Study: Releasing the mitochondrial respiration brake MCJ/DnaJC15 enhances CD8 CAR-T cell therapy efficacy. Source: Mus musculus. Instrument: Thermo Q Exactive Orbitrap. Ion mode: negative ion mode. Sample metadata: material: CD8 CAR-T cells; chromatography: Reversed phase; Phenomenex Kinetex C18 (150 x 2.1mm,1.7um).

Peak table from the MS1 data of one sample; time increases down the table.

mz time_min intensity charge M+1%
702.597 2.40 8.9e4 - -
263.129 2.40 8.1e4 - -
887.551 2.40 7.7e4 - -
116.035 2.40 7.0e4 - -
135.043 2.40 6.6e4 - -
352.202 2.40 2.3e5 - -
389.285 2.40 1.7e5 - -
299.150 2.40 1.1e5 - -
155.071 2.40 7.9e4 - -
145.087 2.40 7.3e4 - -
888.560 2.40 7.3e4 - -
197.118 2.40 6.5e4 - -
613.523 2.40 5.6e4 - -
366.163 2.41 9.4e4 - -
243.197 2.41 5.5e4 - -
441.263 2.41 3.5e5 - -
375.278 2.41 2.0e5 - -
143.071 2.41 1.5e5 - -
398.258 2.41 1.1e5 - -
306.179 2.41 1.1e5 - -
181.051 2.41 7.7e4 - -
131.035 2.41 6.7e4 - -
273.134 2.41 5.6e4 - -
250.145 2.42 2.4e5 - -
103.040 2.42 2.1e5 - -
131.071 2.42 1.1e5 - -
396.216 2.42 9.8e4 - -
97.328 2.42 2.6e5 - -
715.555 2.42 2.3e5 1 48
205.160 2.42 2.2e5 - -
189.113 2.42 1.5e5 - -
575.417 2.42 9.5e4 - -
600.511 2.42 9.2e4 - -
86.000 2.42 9.1e4 - -
757.657 2.42 8.7e4 - -
217.854 2.42 7.5e4 - -
311.259 2.42 2.8e5 1 21
401.141 2.42 2.7e5 - -
381.260 2.42 2.0e5 - -
564.344 2.42 1.7e5 - -
